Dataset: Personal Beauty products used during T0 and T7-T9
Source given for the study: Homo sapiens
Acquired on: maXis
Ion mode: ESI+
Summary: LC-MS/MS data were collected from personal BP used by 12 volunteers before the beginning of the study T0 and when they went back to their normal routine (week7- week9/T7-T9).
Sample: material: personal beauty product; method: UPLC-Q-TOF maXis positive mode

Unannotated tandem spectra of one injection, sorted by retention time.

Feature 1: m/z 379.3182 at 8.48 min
Ion m/z	norm. int.
96.9181	144
133.0582	241
134.0875	275
148.9095	31
156.1469	223
163.1495	127
164.9038	206
175.9556	220
177.0093	175
184.8897	196
249.2158	127
250.0827	186
295.0068	165
302.8259	151
313.0786	127
334.8339	110
355.8109	86
356.8016	131
377.0237	137
377.3364	120
379.3189	1000

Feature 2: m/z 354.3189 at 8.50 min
Ion m/z	norm. int.
80.9427	340
93.0357	272
95.0115	299
113.0805	347
184.8897	428
185.1303	395
213.1380	231
213.1817	286
214.1523	395
215.8839	340
226.9523	469
237.2092	333
253.0845	238
272.1730	272
295.2887	333
305.9857	150
313.2874	340
314.2898	265
331.3132	1000
339.3232	224
349.3160	320
354.3165	694

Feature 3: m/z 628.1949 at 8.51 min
Ion m/z	norm. int.
133.0811	335
140.0666	313
159.1171	291
175.0944	352
205.1234	352
223.0697	531
225.0444	268
266.9942	536
268.9930	458
285.0139	469
286.0094	268
297.0773	559
298.0763	352
299.0643	609
301.0427	302
301.0745	274
341.2044	257
345.0046	352
355.0669	1000
359.0325	402
360.0345	279
362.0327	369
371.1034	844
372.0974	536
372.1527	330
374.1034	352
420.3403	525
445.1601	285
446.1320	760
465.3792	268
511.3861	262
565.0483	307
570.7427	291
578.1087	296
581.7663	257
625.5272	397

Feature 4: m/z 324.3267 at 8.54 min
Ion m/z	norm. int.
143.1040	105
159.1448	129
184.9818	146
261.8888	113
267.2662	121
279.9052	93
284.3093	80
284.9398	146
303.2831	118
303.3142	103
306.8839	26
324.3245	1000

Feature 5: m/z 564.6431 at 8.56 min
Ion m/z	norm. int.
126.0579	86
158.9643	94
167.1247	98
184.8871	112
186.1083	98
200.7961	84
223.9467	118
226.9495	86
239.2315	126
244.8448	90
298.3470	206
299.3491	138
308.8476	96
313.3638	104
324.3251	128
342.7708	90
346.3207	84
346.7932	110
347.7873	90
357.9030	128
361.1938	84
362.9187	94
376.1252	122
410.8747	114
420.3470	106
421.3540	148
430.9148	118
451.2758	108
452.2815	86
460.7425	96
477.1437	90
495.7289	90
519.1029	110
525.9009	102
562.4533	88
564.6475	1000

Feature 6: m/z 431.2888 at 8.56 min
Ion m/z	norm. int.
109.0290	90
157.0277	80
159.1205	111
165.9113	75
170.1529	50
175.0998	64
179.1264	74
184.8871	62
188.1696	73
191.0851	77
199.0702	50
215.0087	36
226.9495	45
231.2372	72
237.9081	63
273.1482	59
273.1942	55
284.8559	85
291.1664	59
305.1311	64
320.8617	52
325.3329	83
333.3517	30
354.2231	67
356.1151	64
362.9225	49
395.3087	57
397.3040	53
427.0034	39
428.0145	24
429.0227	20
429.3175	79
429.3810	69
429.4964	21
431.2914	1000

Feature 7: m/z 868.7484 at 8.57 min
Ion m/z	norm. int.
111.1210	416
118.0945	495
127.1450	456
128.1512	525
140.0714	396
156.1843	525
169.1999	544
190.9065	564
217.0481	544
246.1063	495
252.0832	456
281.1438	555
309.2670	604
311.3366	406
369.3763	693
387.3852	664
405.2526	525
420.3374	703
420.3635	465
421.3499	1000
424.7183	446
431.6951	396
431.9141	406
440.2708	406
451.2778	634
484.3138	475
542.3669	426
602.1677	495
605.4210	495
745.5015	485
789.5181	574
795.4278	535
801.0557	436
817.4614	406
851.7271	713
868.7466	743

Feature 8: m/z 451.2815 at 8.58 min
Ion m/z	norm. int.
90.9802	175
218.9061	119
231.0590	145
245.1872	224
254.2646	300
267.0779	132
273.9045	195
282.9133	155
284.8110	155
289.1095	122
302.8264	76
313.1403	1000
314.1457	182
314.9178	76
317.9130	119
337.1118	79
340.7644	43
342.2817	132
370.7624	158
392.3586	43
399.1807	79
405.3408	125
405.3688	109
405.4409	53
411.8062	185
428.9529	46
433.3615	116
435.3622	109
436.4086	165
442.2462	119
445.3663	73
449.2012	139
449.2578	188
449.3689	185
449.4366	178
451.2813	723

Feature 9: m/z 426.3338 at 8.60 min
Ion m/z	norm. int.
106.0420	188
107.0277	327
122.0679	236
125.0324	284
151.0546	175
181.9311	157
184.8899	515
188.0034	266
195.0796	192
209.8974	288
213.0884	546
215.0829	258
215.1050	249
233.8961	210
263.2773	205
267.8842	210
278.9018	183
280.8440	258
291.1750	275
300.8060	179
324.3239	1000
325.3293	363
335.3257	205
352.0005	210
355.8152	192
385.2363	218
387.1428	236
388.7952	192
407.3004	162
407.3325	231
408.3562	183
409.3011	288
409.3306	280
410.2934	170
420.0241	249
426.3367	236

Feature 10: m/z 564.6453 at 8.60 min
Ion m/z	norm. int.
162.9035	59
184.8899	47
194.9962	43
232.0119	73
233.0274	67
251.1027	62
255.9424	68
264.2718	69
283.2679	58
297.2308	67
298.3431	161
299.3390	60
300.3510	54
312.3513	73
312.3829	85
320.2496	51
322.0451	47
381.2046	48
387.7767	63
405.0567	46
406.7429	53
420.8271	52
428.3232	52
429.3854	65
446.7014	75
475.1009	52
503.3714	64
517.0308	70
518.9401	68
540.7018	54
556.4016	62
557.0630	46
560.7288	49
561.3692	48
562.4672	68
564.6437	1000

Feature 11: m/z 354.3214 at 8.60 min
Ion m/z	norm. int.
86.9342	491
89.0451	728
99.0645	851
103.0581	553
104.0696	377
104.9170	579
111.1148	491
113.0764	404
118.9689	465
145.1254	421
181.1864	281
195.2101	447
216.9253	412
226.9436	438
255.1765	132
258.8320	404
297.2823	491
310.8423	263
311.3508	377
311.9158	667
313.2963	360
314.2867	360
331.3072	1000
332.2603	324
332.2965	290
332.3291	500
333.9474	158
337.1593	167
349.3314	754
354.3195	675

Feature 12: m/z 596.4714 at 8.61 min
Ion m/z	norm. int.
108.0433	67
133.0839	263
168.0409	232
169.1948	175
184.8845	217
195.1295	247
222.1506	356
226.9406	232
240.2320	294
313.2971	175
327.1921	283
331.2898	82
385.7359	180
412.7993	186
435.3751	294
439.7414	232
452.0027	412
452.2817	268
494.4552	237
518.6050	155
529.9573	160
530.6669	201
531.6473	273
549.6556	227
551.4748	150
551.5541	330
553.4373	129
554.4058	232
560.1735	242
578.0331	160
578.1860	278
593.3948	227
593.4288	206
594.4365	170
594.5383	227
596.4791	1000

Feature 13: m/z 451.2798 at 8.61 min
Ion m/z	norm. int.
82.9439	713
120.9853	542
133.0803	681
177.1163	596
178.1195	489
180.1630	255
181.1758	691
199.9520	234
282.2784	542
284.8091	383
295.1336	383
304.8327	319
313.1393	1000
314.1493	468
315.1472	308
366.7845	425
382.7471	468
404.7647	447
405.3368	383
405.7652	723
413.2720	415
413.3003	681
420.2075	351
435.3751	138
445.7482	234
448.2111	351
449.3819	415
451.2844	596

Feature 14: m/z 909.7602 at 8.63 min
Ion m/z	norm. int.
85.0976	521
113.1312	430
128.1623	364
139.1434	595
169.1945	537
175.1337	397
214.0737	471
231.1493	479
284.8253	364
286.2866	372
291.2118	355
311.3220	397
311.3502	421
368.2587	388
369.3751	1000
370.3637	537
427.3890	421
427.4243	876
446.0370	413
458.6959	364
485.4338	388
486.3584	471
502.7463	347
519.1022	405
557.7191	397
558.3859	405
577.5207	421
590.5304	446
615.1588	397
649.4479	413
694.8427	421
834.2906	388
898.5654	347
907.6461	380
907.9336	479
909.7529	645

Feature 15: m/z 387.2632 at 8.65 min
Ion m/z	norm. int.
107.9667	25
127.0283	35
130.0530	45
171.0538	24
184.8924	63
186.0159	15
190.0504	37
217.1007	33
257.2414	32
267.1978	29
278.8284	22
282.2714	29
284.1851	30
311.2943	24
355.7810	26
365.6656	28
368.2715	31
369.2919	31
383.7429	22
385.3100	26
387.2617	1000

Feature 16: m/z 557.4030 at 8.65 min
Ion m/z	norm. int.
116.9952	193
125.9127	130
138.0996	217
175.0339	170
175.1128	133
190.1299	120
211.0364	150
225.1381	160
226.8745	183
226.9494	190
240.2348	210
241.9696	140
281.8540	217
320.9149	183
339.3087	150
342.7706	253
350.7853	153
355.8035	110
359.1412	130
381.3439	113
389.3202	133
392.3740	180
399.8637	147
406.7424	140
421.8754	113
429.8752	197
429.9412	163
490.7660	100
509.7467	143
511.8134	133
516.3117	110
519.3336	177
554.6486	110
555.3558	120
555.4214	260
557.4001	1000

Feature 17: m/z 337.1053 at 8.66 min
Ion m/z	norm. int.
95.0833	351
97.1002	564
111.1167	617
113.0213	287
149.1309	458
151.0911	458
163.1470	532
177.1628	574
191.1922	585
206.9011	426
212.2019	436
269.8625	511
279.0741	319
303.3036	447
316.1346	606
319.2823	659
321.3088	1000
322.3053	553
333.4096	532
335.1833	362

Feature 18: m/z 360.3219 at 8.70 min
Ion m/z	norm. int.
163.0810	120
190.9064	79
199.0869	167
226.9463	122
243.8192	27
247.2207	36
285.9841	161
297.0762	86
299.0497	111
351.9180	95
358.0945	45
360.3173	1000

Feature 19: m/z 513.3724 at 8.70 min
Ion m/z	norm. int.
124.0769	447
178.8975	329
190.8981	263
227.2010	362
243.8502	230
249.1122	408
255.9294	250
284.7986	329
301.2885	296
312.8008	171
323.8166	322
339.2500	204
372.1910	329
379.7887	243
380.9829	355
395.2735	309
406.0931	388
426.7894	171
443.8525	217
446.3606	270
478.3817	243
485.3727	270
493.4163	224
495.3921	329
511.3900	579
513.3762	1000

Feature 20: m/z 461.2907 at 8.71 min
Ion m/z	norm. int.
85.0995	173
124.0835	119
131.0729	176
133.0845	147
136.0769	221
183.8558	173
195.1303	231
209.0254	103
223.1262	112
226.9521	173
239.1452	192
262.7289	144
297.1722	163
343.8056	99
357.3275	147
357.8275	173
360.3245	135
378.2097	205
381.2701	128
381.3332	1000
381.9282	125
382.3256	247
382.3538	125
384.3350	163
385.2826	202
393.7770	144
394.7520	141
419.3723	196
423.0562	138
439.8242	115
441.7483	179
442.2749	141
447.3481	106
452.8393	138
459.3179	125
461.2966	221

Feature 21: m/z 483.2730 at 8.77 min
Ion m/z	norm. int.
90.9783	195
96.0648	53
109.9694	136
116.0875	154
142.9386	334
173.9443	118
179.1717	41
207.1502	189
216.9223	101
242.8427	89
251.0680	124
254.2088	133
261.1752	62
301.8965	136
341.2159	118
346.7908	115
355.1443	157
359.2621	65
367.2034	145
369.0074	121
378.3029	95
382.3310	101
383.3618	166
383.9926	142
403.3860	139
404.3848	92
413.2719	139
463.4221	98
477.3307	166
477.5392	65
480.5501	109
481.3829	74
481.4919	109
483.2718	1000

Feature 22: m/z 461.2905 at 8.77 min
Ion m/z	norm. int.
125.0355	113
182.8977	158
184.8818	132
200.9005	194
226.9463	145
252.8762	113
265.2098	329
269.0242	100
286.8357	142
332.0682	235
344.0420	97
360.3482	171
370.2764	58
371.3483	229
375.3618	148
379.9868	171
381.2628	106
381.3355	1000
381.3987	181
382.3262	355
382.3388	132
382.3517	168
383.1711	61
383.3398	132
389.2461	158
412.7952	123
423.7931	161
431.2700	229
459.3199	155
461.2940	181

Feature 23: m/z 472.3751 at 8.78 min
Ion m/z	norm. int.
138.9116	262
171.0150	262
171.1450	268
192.1384	625
214.1788	310
219.8572	322
227.1953	286
238.9088	351
250.9106	345
275.1694	286
301.8481	208
302.8679	107
304.8292	107
305.8350	322
316.8824	137
320.1536	262
326.6745	113
337.7618	232
360.3268	292
375.1390	107
376.3760	185
400.7432	214
434.3801	458
434.7407	286
449.3060	351
456.7785	250
465.1440	185
470.3076	131
472.3782	1000

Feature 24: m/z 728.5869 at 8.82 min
Ion m/z	norm. int.
89.0573	146
90.9783	214
125.1266	130
133.0861	162
158.9693	122
177.1180	300
183.2123	135
190.9038	111
239.1485	154
247.2428	124
254.8780	116
265.1676	138
283.1708	108
284.8194	114
311.7121	127
320.9258	141
325.3284	124
337.1044	149
340.7936	143
395.0092	138
413.0617	138
425.7596	132
455.1865	135
486.6924	141
527.3106	127
528.3017	130
557.3068	116
608.5851	114
616.6151	122
653.5386	111
711.5671	138
713.5886	141
714.8356	124
717.7618	151
724.4955	119
728.5917	1000

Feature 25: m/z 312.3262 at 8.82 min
Ion m/z	norm. int.
95.0853	269
119.0947	256
248.0781	260
262.8935	181
268.2530	291
271.1641	238
284.8425	185
310.3342	291
312.3292	1000

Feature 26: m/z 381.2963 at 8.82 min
Ion m/z	norm. int.
103.0802	67
107.9688	69
158.1832	54
189.1335	73
194.0036	54
222.9037	95
230.0206	85
258.9886	59
292.3295	52
328.8013	88
331.3295	138
338.3319	57
338.6794	31
342.7893	64
343.2201	28
344.7982	90
352.8439	57
355.7813	57
368.3661	116
376.8234	62
381.2956	1000

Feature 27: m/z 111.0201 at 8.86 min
Ion m/z	norm. int.
100.0173	1000

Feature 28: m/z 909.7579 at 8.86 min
Ion m/z	norm. int.
101.0963	580
115.0745	231
117.0915	321
125.1312	241
139.1554	340
140.0692	274
141.1606	236
149.9693	245
155.1774	231
167.1814	462
183.2259	344
190.9094	297
197.2374	288
251.1847	236
251.2761	269
253.3004	283
254.2882	250
300.8336	316
311.2913	260
311.3347	1000
312.3300	260
349.2619	325
369.3697	741
370.3902	486
398.2004	231
407.3045	231
413.6562	241
425.1776	245
427.4130	594
427.4581	302
483.3434	297
503.4806	245
743.1992	241
819.7714	302
907.6661	236
909.7538	604

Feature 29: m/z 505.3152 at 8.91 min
Ion m/z	norm. int.
89.0588	176
107.0722	54
133.0856	229
136.0747	53
151.1027	71
158.9644	81
169.0346	57
184.8906	53
251.2665	60
259.1295	72
261.7828	60
281.8744	63
286.8088	52
291.0563	54
325.0381	66
341.3488	78
367.9199	56
425.3619	1000
425.4248	69
426.3644	243
426.8041	60
427.3696	63
428.4014	94
435.7395	66
447.4034	53
452.7427	53
462.0836	53
462.6991	71
484.4059	60
487.8028	70
491.4313	420
491.4809	56
492.4360	106
503.2733	57
503.3598	71
505.3123	287

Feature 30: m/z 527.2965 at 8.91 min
Ion m/z	norm. int.
103.0762	85
107.0722	56
124.9888	52
133.0859	54
142.9376	96
184.8855	96
190.8981	59
209.0975	46
239.1363	50
268.2715	59
279.1342	48
284.1988	58
314.0647	56
325.2066	45
357.2266	50
360.7899	49
369.7869	52
403.3083	60
407.3044	54
413.2599	59
439.0580	46
446.7029	44
447.3474	74
447.4008	100
447.7651	44
467.1141	51
469.4759	45
477.8347	56
480.0230	68
494.9770	69
507.3264	67
507.3981	45
509.3993	46
525.3633	51
525.4254	45
527.2987	1000

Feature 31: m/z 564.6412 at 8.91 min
Ion m/z	norm. int.
85.0978	55
90.9783	47
99.1127	49
103.0782	44
133.0859	38
135.9704	68
151.1939	54
184.8926	63
195.9747	66
284.8259	62
292.8941	46
298.3489	123
299.2943	50
312.3601	54
312.8447	67
313.3710	95
340.4049	63
346.7872	41
352.7992	58
410.9877	68
425.3661	92
426.1660	61
439.8165	52
461.4684	64
481.0820	39
494.7912	38
502.8453	46
505.3492	42
526.2568	41
545.4096	49
545.4411	83
546.4119	58
561.4111	105
562.4155	122
562.6511	38
564.6460	1000

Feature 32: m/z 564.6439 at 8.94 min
Ion m/z	norm. int.
133.0835	43
187.1402	43
229.1290	42
296.3676	45
298.3498	123
299.3487	84
300.3612	39
309.3194	52
310.3552	46
311.3050	52
311.9613	37
312.3697	46
313.3462	40
352.8027	40
366.1335	56
378.8404	38
394.8748	58
419.5026	51
424.7346	48
436.4956	38
452.8735	43
469.3766	44
485.3689	39
493.2268	38
505.3445	37
506.3684	62
529.3805	46
531.4271	50
534.2538	50
545.4080	37
558.7625	52
561.4036	40
561.4355	37
562.3679	61
562.3996	38
564.6436	1000

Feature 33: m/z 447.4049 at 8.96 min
Ion m/z	norm. int.
85.0978	248
133.0878	504
141.1251	428
157.1199	526
157.8733	256
158.9567	391
177.1100	436
183.2096	384
184.8925	406
195.1183	286
233.1912	323
274.8758	286
280.1014	338
282.1546	398
300.8540	466
341.3369	301
356.4077	203
358.7459	226
359.0284	361
392.8429	293
404.3366	293
406.3618	278
409.7592	173
413.2879	143
420.7249	278
445.3241	248
445.3601	444
447.3989	1000

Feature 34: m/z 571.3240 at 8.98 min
Ion m/z	norm. int.
81.0681	67
117.9542	77
133.0905	87
142.9424	68
156.0354	60
157.9009	80
159.1148	60
186.1003	61
227.0657	69
233.1519	51
249.1158	79
254.2479	68
260.1674	60
261.1849	70
273.9408	64
293.2379	56
299.9275	56
301.1406	88
319.0555	75
359.3188	70
381.3367	80
384.7333	54
401.8066	58
410.2466	52
447.4077	63
466.4614	51
468.4498	57
469.4028	69
483.2866	64
503.7642	80
527.9863	56
537.9873	85
553.4515	56
568.4326	55
569.4384	55
571.3243	1000

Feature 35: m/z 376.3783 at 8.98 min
Ion m/z	norm. int.
89.0620	174
107.0697	784
113.1293	177
147.0332	135
152.0017	142
180.8709	126
184.8954	168
213.1183	145
259.1552	119
355.8266	184
359.3539	1000
359.6656	152
360.0955	100
360.3562	529
360.4351	113
360.8529	106
361.2961	84
374.2225	223

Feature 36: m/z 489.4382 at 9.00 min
Ion m/z	norm. int.
182.8762	88
184.8899	103
189.1227	105
204.9586	69
210.1135	95
226.9526	123
233.8080	80
260.7898	105
265.7896	73
282.8197	84
285.8198	84
309.8233	101
318.7927	183
320.7693	101
334.8163	80
336.8272	105
352.8125	178
355.9952	92
381.8029	112
382.8210	69
397.7878	71
400.7870	95
410.8830	88
426.7941	84
444.8253	77
448.3831	226
449.3674	105
450.3855	82
450.4530	75
453.4113	90
471.8091	69
474.4430	82
487.3315	105
487.3661	123
487.5482	80
489.4402	1000

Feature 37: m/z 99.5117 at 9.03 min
Ion m/z	norm. int.
80.9965	1000
90.5087	762
99.5119	976

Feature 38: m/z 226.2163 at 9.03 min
Ion m/z	norm. int.
80.0439	83
90.9764	48
98.9643	37
101.0977	41
138.9678	50
139.9656	38
139.9915	54
140.9906	37
143.9587	55
145.9504	71
152.1659	18
157.9633	57
161.9766	52
163.9633	52
178.9057	27
178.9510	60
183.9612	84
184.9845	72
201.9694	50
226.2170	1000

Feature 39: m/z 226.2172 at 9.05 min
Ion m/z	norm. int.
85.0667	326
90.9749	238
105.9909	198
115.9591	256
133.0997	203
143.9589	181
158.9645	167
161.9723	278
184.9874	189
201.9699	234
220.9109	203
226.2148	1000

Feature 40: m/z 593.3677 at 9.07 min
Ion m/z	norm. int.
167.1016	70
188.1179	76
197.9779	67
227.1113	56
280.8239	46
346.7982	64
388.8461	45
400.7988	49
430.8283	48
436.1760	45
448.3717	47
449.3691	64
449.4281	64
450.3642	49
491.4096	47
491.4405	59
496.2780	46
502.2301	46
508.0744	42
511.4946	48
512.7228	40
513.4133	1000
513.4913	59
513.5755	44
514.4156	412
515.4114	131
517.8129	63
534.6400	42
545.7056	59
551.8839	66
552.9976	47
576.6191	48
577.4548	43
579.4821	44
590.3236	45
593.3608	55
